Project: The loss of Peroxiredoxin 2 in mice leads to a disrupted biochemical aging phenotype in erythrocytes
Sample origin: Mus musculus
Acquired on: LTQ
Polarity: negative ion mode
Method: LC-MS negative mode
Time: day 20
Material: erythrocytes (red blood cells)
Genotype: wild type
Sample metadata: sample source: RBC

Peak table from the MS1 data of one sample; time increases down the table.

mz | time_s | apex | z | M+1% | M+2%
596.2 | 348 | 3.4e3 | - | - | -
466.5 | 348 | 3.3e3 | - | - | -
541.3 | 348 | 3.2e3 | - | - | -
636.8 | 349 | 7.3e3 | - | - | -
696.8 | 349 | 7.1e3 | - | - | -
712.0 | 349 | 6.7e3 | - | - | -
818.4 | 349 | 6.7e3 | - | - | -
382.4 | 349 | 5.4e3 | - | - | -
688.8 | 349 | 4.9e3 | - | - | -
708.3 | 349 | 4.4e3 | - | - | -
388.6 | 349 | 3.8e3 | - | - | -
384.3 | 349 | 3.1e3 | - | - | -
169.2 | 349 | 9.6e3 | - | - | -
497.3 | 349 | 8.9e3 | - | - | -
147.1 | 349 | 8.3e3 | - | - | -
722.8 | 349 | 7.5e3 | - | - | -
746.5 | 349 | 7.4e3 | - | - | -
750.4 | 349 | 6.4e3 | - | - | -
663.8 | 349 | 5.9e3 | - | - | -
360.3 | 349 | 5.6e3 | - | - | -
323.4 | 349 | 4.5e3 | - | - | -
823.4 | 349 | 4.5e3 | - | - | -
693.4 | 349 | 4.5e3 | - | - | -
237.2 | 349 | 3.9e3 | - | - | -
454.4 | 349 | 2.8e3 | - | - | -
799.4 | 349 | 2.5e3 | - | - | -
324.4 | 349 | 2.4e3 | - | - | -
656.5 | 349 | 2.3e3 | - | - | -
462.8 | 349 | 2.0e3 | - | - | -
233.3 | 350 | 1.2e4 | - | - | -
477.7 | 350 | 6.4e3 | - | - | -
889.2 | 350 | 9.9e3 | - | - | -
418.4 | 350 | 9.6e3 | - | - | -
747.4 | 350 | 7.4e3 | - | - | -
464.8 | 350 | 6.9e3 | - | - | -
580.9 | 350 | 4.4e3 | - | - | -
221.3 | 350 | 4.1e3 | - | - | -
818.3 | 350 | 3.8e3 | - | - | -
737.8 | 350 | 3.6e3 | - | - | -
702.6 | 350 | 3.3e3 | - | - | -
898.2 | 350 | 2.5e3 | - | - | -
564.6 | 351 | 1.1e4 | - | - | -
593.8 | 351 | 9.5e3 | 1 | 58 | -
662.7 | 351 | 7.7e3 | - | - | -
408.3 | 351 | 6.6e3 | - | - | -
652.6 | 351 | 6.5e3 | - | - | -
353.5 | 351 | 6.2e3 | - | - | -
402.2 | 351 | 4.7e3 | - | - | -
668.8 | 351 | 4.2e3 | - | - | -
817.4 | 351 | 3.9e3 | - | - | -
438.4 | 351 | 2.9e3 | - | - | -
634.2 | 351 | 1.1e4 | - | - | -
622.6 | 351 | 8.4e3 | - | - | -
127.2 | 351 | 7.1e3 | - | - | -
396.6 | 351 | 7.0e3 | - | - | -
595.9 | 351 | 5.6e3 | - | - | -
464.3 | 351 | 5.6e3 | - | - | -
258.4 | 351 | 5.0e3 | - | - | -
465.5 | 351 | 4.9e3 | - | - | -
344.0 | 351 | 4.8e3 | - | - | -
691.5 | 351 | 4.8e3 | - | - | -
681.7 | 351 | 4.8e3 | - | - | -
305.3 | 351 | 4.2e3 | - | - | -
389.1 | 351 | 4.1e3 | - | - | -
361.2 | 351 | 4.0e3 | - | - | -
521.6 | 351 | 2.5e3 | - | - | -
605.7 | 351 | 2.2e3 | - | - | -
537.6 | 351 | 1.2e4 | 1 | 28 | -
506.5 | 351 | 1.2e4 | - | - | -
535.8 | 351 | 6.2e3 | - | - | -
682.7 | 351 | 6.2e3 | - | - | -
433.4 | 351 | 5.5e3 | - | - | -
421.4 | 351 | 4.3e3 | - | - | -
606.5 | 351 | 3.2e3 | - | - | -
891.3 | 351 | 3.2e3 | - | - | -
598.6 | 351 | 2.9e3 | - | - | -
743.5 | 352 | 9.6e3 | - | - | -
518.6 | 352 | 8.8e3 | - | - | -
348.5 | 352 | 7.2e3 | - | - | -
695.3 | 352 | 6.7e3 | 1 | 57 | -
209.1 | 352 | 5.8e3 | - | - | -
154.2 | 352 | 4.5e3 | - | - | -
453.5 | 352 | 4.1e3 | - | - | -
387.9 | 352 | 3.0e3 | - | - | -
323.4 | 352 | 1.8e3 | - | - | -
630.5 | 352 | 1.8e3 | - | - | -
399.2 | 352 | 1.1e4 | - | - | -
805.6 | 352 | 7.1e3 | - | - | -
680.9 | 352 | 6.1e3 | - | - | -
436.4 | 352 | 5.8e3 | - | - | -
203.2 | 352 | 5.8e3 | - | - | -
412.9 | 352 | 5.7e3 | - | - | -
280.4 | 352 | 4.5e3 | - | - | -
422.5 | 352 | 4.4e3 | - | - | -
653.7 | 352 | 4.2e3 | - | - | -
803.9 | 352 | 3.5e3 | - | - | -
824.4 | 352 | 2.9e3 | - | - | -
850.8 | 352 | 2.2e3 | - | - | -
779.1 | 353 | 1.0e4 | 1 | 43 | -
395.4 | 353 | 6.2e3 | - | - | -
176.1 | 353 | 5.3e3 | - | - | -
374.5 | 353 | 5.2e3 | - | - | -
708.0 | 353 | 5.0e3 | - | - | -
391.8 | 353 | 5.0e3 | - | - | -
226.2 | 353 | 4.3e3 | - | - | -
901.7 | 353 | 3.7e3 | - | - | -
851.7 | 353 | 2.2e3 | - | - | -
502.7 | 353 | 2.1e3 | - | - | -
110.2 | 353 | 1.6e3 | - | - | -
840.3 | 353 | 9.2e3 | - | - | -
270.3 | 353 | 7.5e3 | - | - | -
646.0 | 353 | 7.5e3 | - | - | -
452.5 | 353 | 5.1e3 | - | - | -
682.1 | 353 | 4.8e3 | - | - | -
692.9 | 353 | 4.2e3 | - | - | -
635.8 | 353 | 4.1e3 | - | - | -
302.4 | 353 | 3.5e3 | - | - | -
703.6 | 353 | 3.3e3 | - | - | -
684.0 | 353 | 2.7e3 | - | - | -
274.2 | 353 | 2.6e3 | - | - | -
691.1 | 354 | 8.5e3 | - | - | -
639.0 | 354 | 5.8e3 | - | - | -
818.9 | 354 | 5.5e3 | - | - | -
477.4 | 354 | 5.3e3 | - | - | -
263.2 | 354 | 4.4e3 | - | - | -
379.3 | 354 | 3.3e3 | - | - | -
393.5 | 354 | 3.0e3 | - | - | -
337.3 | 354 | 2.8e3 | - | - | -
602.5 | 354 | 2.8e3 | - | - | -
706.7 | 354 | 1.8e3 | - | - | -
555.9 | 354 | 9.6e3 | - | - | -
505.7 | 354 | 8.0e3 | - | - | -
694.3 | 354 | 6.6e3 | - | - | -
571.0 | 354 | 5.5e3 | - | - | -
336.5 | 354 | 4.6e3 | - | - | -
451.4 | 354 | 4.4e3 | - | - | -
640.0 | 354 | 3.9e3 | - | - | -
819.5 | 354 | 3.6e3 | - | - | -
202.2 | 354 | 3.6e3 | - | - | -
748.9 | 354 | 3.4e3 | - | - | -
420.5 | 354 | 1.2e4 | - | - | -
327.3 | 354 | 8.1e3 | - | - | -
423.4 | 354 | 7.5e3 | - | - | -
148.2 | 354 | 7.4e3 | - | - | -
251.3 | 354 | 7.4e3 | - | - | -
709.0 | 354 | 5.1e3 | - | - | -
744.7 | 354 | 5.0e3 | - | - | -
883.2 | 354 | 3.9e3 | - | - | -
688.2 | 354 | 3.4e3 | - | - | -
839.5 | 355 | 1.0e4 | - | - | -
719.6 | 355 | 8.4e3 | - | - | -
160.3 | 355 | 6.7e3 | - | - | -
341.3 | 355 | 5.6e3 | - | - | -
869.3 | 355 | 5.2e3 | - | - | -
365.4 | 355 | 4.7e3 | - | - | -
437.4 | 355 | 4.7e3 | - | - | -
275.1 | 355 | 3.7e3 | - | - | -
324.6 | 355 | 2.8e3 | - | - | -
711.4 | 355 | 2.7e3 | - | - | -
871.3 | 355 | 1.0e4 | - | - | -
822.2 | 355 | 1.0e4 | - | - | -
460.5 | 355 | 9.5e3 | - | - | -
250.3 | 355 | 9.3e3 | - | - | -
195.1 | 355 | 5.4e3 | - | - | -
635.2 | 355 | 4.6e3 | - | - | -
723.5 | 355 | 4.2e3 | - | - | -
639.5 | 355 | 3.6e3 | - | - | -
468.5 | 356 | 4.6e3 | - | - | -
396.3 | 356 | 4.3e3 | - | - | -
771.5 | 356 | 4.3e3 | - | - | -
342.4 | 356 | 2.6e3 | - | - | -
335.4 | 356 | 2.5e3 | - | - | -
265.4 | 356 | 2.1e3 | - | - | -
238.2 | 356 | 2.1e3 | - | - | -
397.4 | 356 | 9.0e3 | - | - | -
848.3 | 356 | 8.7e3 | - | - | -
461.2 | 356 | 7.9e3 | - | - | -
448.5 | 356 | 7.4e3 | - | - | -
866.0 | 356 | 7.0e3 | - | - | -
443.5 | 356 | 6.3e3 | - | - | -
315.4 | 356 | 5.6e3 | - | - | -
606.7 | 356 | 5.2e3 | - | - | -
681.7 | 356 | 5.0e3 | - | - | -
303.5 | 356 | 4.4e3 | - | - | -
462.3 | 356 | 4.2e3 | - | - | -
247.2 | 356 | 3.8e3 | - | - | -
699.9 | 356 | 3.7e3 | - | - | -
902.0 | 356 | 2.5e3 | - | - | -
872.2 | 356 | 1.1e4 | - | - | -
442.4 | 356 | 8.2e3 | - | - | -
694.6 | 356 | 7.2e3 | - | - | -
668.6 | 356 | 6.7e3 | 1 | 60 | -
826.2 | 356 | 6.2e3 | - | - | -
100.2 | 356 | 5.6e3 | - | - | -
244.1 | 356 | 5.5e3 | - | - | -
438.4 | 356 | 4.8e3 | - | - | -
391.4 | 356 | 4.7e3 | - | - | -
363.5 | 356 | 4.3e3 | - | - | -
752.6 | 356 | 4.2e3 | - | - | -
435.4 | 356 | 4.1e3 | - | - | -
390.5 | 356 | 4.1e3 | - | - | -
904.7 | 356 | 3.9e3 | - | - | -
706.4 | 356 | 3.8e3 | - | - | -
310.2 | 356 | 3.7e3 | - | - | -
466.4 | 356 | 3.3e3 | - | - | -
432.7 | 356 | 3.2e3 | - | - | -
224.2 | 356 | 3.1e3 | - | - | -
650.6 | 357 | 7.3e3 | - | - | -
476.4 | 357 | 5.6e3 | - | - | -
389.3 | 357 | 4.6e3 | - | - | -
520.5 | 357 | 4.1e3 | - | - | -
493.4 | 357 | 3.9e3 | - | - | -
692.2 | 357 | 3.8e3 | - | - | -
508.3 | 357 | 3.7e3 | - | - | -
366.4 | 357 | 3.4e3 | - | - | -
490.6 | 357 | 2.3e3 | - | - | -
855.5 | 357 | 7.9e3 | - | - | -
201.2 | 357 | 7.3e3 | - | - | -
337.4 | 357 | 5.6e3 | - | - | -
723.9 | 357 | 5.5e3 | - | - | -
616.6 | 357 | 5.3e3 | - | - | -
805.0 | 357 | 5.2e3 | - | - | -
635.8 | 357 | 5.0e3 | - | - | -
810.4 | 357 | 4.9e3 | - | - | -
386.6 | 357 | 4.7e3 | - | - | -
709.7 | 357 | 4.6e3 | - | - | -
274.3 | 357 | 4.2e3 | - | - | -
623.7 | 357 | 3.9e3 | - | - | -
798.4 | 357 | 3.9e3 | - | - | -
322.5 | 357 | 3.3e3 | - | - | -
624.8 | 357 | 2.8e3 | - | - | -
398.5 | 358 | 9.8e3 | - | - | -
881.0 | 358 | 8.6e3 | - | - | -
806.2 | 358 | 7.1e3 | - | - | -
695.7 | 358 | 5.1e3 | - | - | -
707.6 | 358 | 4.3e3 | - | - | -
235.2 | 358 | 4.1e3 | - | - | -
378.1 | 358 | 3.7e3 | - | - | -
737.4 | 358 | 3.6e3 | - | - | -
236.2 | 358 | 3.4e3 | - | - | -
140.3 | 358 | 3.4e3 | - | - | -
676.0 | 358 | 3.3e3 | - | - | -
152.2 | 358 | 9.3e3 | - | - | -
289.3 | 358 | 4.8e3 | - | - | -
637.2 | 358 | 4.8e3 | - | - | -
651.6 | 358 | 4.6e3 | - | - | -
352.3 | 358 | 4.1e3 | - | - | -
385.0 | 358 | 3.5e3 | - | - | -
216.3 | 358 | 3.0e3 | - | - | -
764.6 | 358 | 2.7e3 | - | - | -
393.8 | 358 | 2.6e3 | - | - | -
686.3 | 358 | 1.9e3 | - | - | -
691.8 | 359 | 6.6e3 | - | - | -
841.3 | 359 | 6.1e3 | - | - | -
595.3 | 359 | 5.8e3 | - | - | -
118.2 | 359 | 4.2e3 | - | - | -
656.6 | 359 | 3.3e3 | - | - | -
370.4 | 359 | 3.1e3 | - | - | -
577.7 | 359 | 2.0e3 | - | - | -
187.2 | 359 | 1.1e4 | - | - | -
716.5 | 359 | 1.0e4 | - | - | -
634.8 | 359 | 7.1e3 | - | - | -
867.3 | 359 | 5.4e3 | - | - | -
828.2 | 359 | 4.8e3 | - | - | -
156.3 | 359 | 3.1e3 | - | - | -
471.3 | 359 | 2.8e3 | - | - | -
470.2 | 359 | 2.3e3 | - | - | -
200.2 | 359 | 7.6e3 | - | - | -
212.2 | 359 | 7.3e3 | - | - | -
334.5 | 359 | 6.7e3 | - | - | -
863.1 | 359 | 6.5e3 | - | - | -
693.1 | 359 | 6.3e3 | - | - | -
328.6 | 359 | 6.0e3 | - | - | -
805.4 | 359 | 5.9e3 | - | - | -
748.8 | 359 | 5.9e3 | - | - | -
375.4 | 359 | 4.5e3 | - | - | -
595.8 | 359 | 4.0e3 | - | - | -
696.7 | 359 | 3.6e3 | - | - | -
498.5 | 359 | 1.9e3 | - | - | -
500.0 | 360 | 8.1e3 | - | - | -
680.8 | 360 | 7.5e3 | - | - | -
838.0 | 360 | 7.4e3 | - | - | -
665.9 | 360 | 6.1e3 | - | - | -
748.5 | 360 | 5.3e3 | - | - | -
380.2 | 360 | 2.9e3 | - | - | -
398.9 | 360 | 1.2e4 | - | - | -
506.3 | 360 | 1.1e4 | - | - | -
400.8 | 360 | 8.5e3 | - | - | -
400.1 | 360 | 7.3e3 | - | - | -
721.4 | 360 | 5.8e3 | - | - | -
501.0 | 360 | 5.3e3 | - | - | -
429.4 | 360 | 4.6e3 | - | - | -
797.5 | 360 | 4.5e3 | - | - | -
689.0 | 360 | 4.0e3 | - | - | -
462.4 | 360 | 3.8e3 | - | - | -
829.3 | 360 | 3.4e3 | - | - | -
579.5 | 360 | 3.0e3 | - | - | -
827.2 | 360 | 3.0e3 | - | - | -
705.7 | 360 | 2.5e3 | - | - | -
642.3 | 360 | 2.0e3 | - | - | -
557.0 | 361 | 1.1e4 | - | - | -
396.7 | 361 | 1.0e4 | - | - | -
355.4 | 361 | 7.8e3 | - | - | -
837.1 | 361 | 7.3e3 | - | - | -
485.9 | 361 | 7.1e3 | - | - | -
420.0 | 361 | 6.7e3 | - | - | -
326.6 | 361 | 6.5e3 | - | - | -
392.4 | 361 | 5.3e3 | - | - | -
512.5 | 361 | 4.6e3 | - | - | -
388.2 | 361 | 3.4e3 | - | - | -
266.4 | 361 | 2.7e3 | - | - | -
509.5 | 361 | 2.3e3 | - | - | -
840.0 | 361 | 1.0e4 | 1 | 35 | -
279.3 | 361 | 9.9e3 | - | - | -
232.1 | 361 | 8.5e3 | - | - | -
731.6 | 361 | 7.4e3 | - | - | -
372.7 | 361 | 6.9e3 | - | - | -
660.7 | 361 | 6.6e3 | - | - | -
272.3 | 361 | 4.8e3 | - | - | -
357.7 | 361 | 4.4e3 | - | - | -
358.8 | 361 | 4.3e3 | - | - | -
217.2 | 361 | 4.0e3 | - | - | -
735.2 | 361 | 3.6e3 | - | - | -
744.6 | 361 | 3.1e3 | - | - | -
182.2 | 362 | 1.1e4 | - | - | -
104.2 | 362 | 9.9e3 | - | - | -
102.2 | 362 | 8.7e3 | - | - | -
796.4 | 362 | 8.1e3 | - | - | -
356.7 | 362 | 5.9e3 | - | - | -
413.4 | 362 | 5.0e3 | - | - | -
904.0 | 362 | 3.5e3 | - | - | -
394.5 | 362 | 3.5e3 | - | - | -
342.3 | 362 | 3.1e3 | - | - | -
426.4 | 362 | 2.9e3 | - | - | -
723.1 | 362 | 9.4e3 | - | - | -
144.3 | 362 | 8.7e3 | - | - | -
395.5 | 362 | 7.2e3 | - | - | -
708.6 | 362 | 7.0e3 | - | - | -
474.7 | 362 | 5.7e3 | - | - | -
461.5 | 362 | 4.4e3 | - | - | -
850.3 | 362 | 4.2e3 | - | - | -
218.2 | 362 | 3.5e3 | - | - | -
455.5 | 362 | 3.0e3 | - | - | -
538.7 | 362 | 2.9e3 | - | - | -
910.1 | 362 | 2.1e3 | - | - | -
198.2 | 362 | 1.1e4 | - | - | -
866.2 | 362 | 8.4e3 | - | - | -
775.7 | 362 | 5.6e3 | - | - | -
363.3 | 362 | 5.0e3 | - | - | -
338.6 | 362 | 4.7e3 | - | - | -
688.7 | 362 | 4.7e3 | - | - | -
376.3 | 362 | 4.6e3 | - | - | -
574.6 | 362 | 4.5e3 | - | - | -
263.2 | 362 | 3.8e3 | - | - | -
302.5 | 362 | 3.3e3 | - | - | -
776.6 | 363 | 8.7e3 | - | - | -
114.2 | 363 | 5.7e3 | - | - | -
655.2 | 363 | 4.2e3 | - | - | -
508.6 | 363 | 4.0e3 | - | - | -
273.2 | 363 | 3.8e3 | - | - | -
637.6 | 363 | 3.7e3 | - | - | -
521.5 | 363 | 3.5e3 | - | - | -
383.4 | 363 | 3.1e3 | - | - | -
694.0 | 363 | 7.8e3 | - | - | -
262.2 | 363 | 7.2e3 | - | - | -
177.1 | 363 | 5.9e3 | - | - | -
638.5 | 363 | 5.5e3 | - | - | -
413.1 | 363 | 5.3e3 | - | - | -
170.2 | 363 | 4.8e3 | - | - | -
385.4 | 363 | 3.6e3 | - | - | -
914.7 | 363 | 3.0e3 | - | - | -
784.7 | 363 | 2.7e3 | - | - | -
392.8 | 364 | 9.5e3 | - | - | -
694.3 | 364 | 7.4e3 | - | - | -
181.1 | 364 | 6.9e3 | - | - | -
138.2 | 364 | 6.8e3 | - | - | -
722.2 | 364 | 5.7e3 | - | - | -
375.2 | 364 | 5.3e3 | - | - | -
401.1 | 364 | 5.2e3 | - | - | -
828.5 | 364 | 5.0e3 | - | - | -
439.4 | 364 | 4.9e3 | - | - | -
126.2 | 364 | 4.0e3 | - | - | -
710.7 | 364 | 2.9e3 | - | - | -
495.4 | 364 | 2.8e3 | - | - | -
428.6 | 364 | 2.6e3 | - | - | -
767.5 | 364 | 1.2e4 | - | - | -
264.3 | 364 | 7.8e3 | - | - | -
328.5 | 364 | 5.8e3 | - | - | -
452.4 | 364 | 4.8e3 | - | - | -
392.0 | 364 | 4.2e3 | - | - | -
390.9 | 364 | 3.3e3 | - | - | -
584.4 | 364 | 3.1e3 | - | - | -
656.6 | 364 | 2.6e3 | - | - | -
162.2 | 364 | 9.8e3 | - | - | -
188.2 | 364 | 5.3e3 | - | - | -
479.5 | 364 | 4.4e3 | - | - | -
462.7 | 364 | 3.5e3 | - | - | -
707.6 | 364 | 3.5e3 | - | - | -
323.3 | 364 | 2.9e3 | - | - | -
388.3 | 364 | 2.7e3 | - | - | -
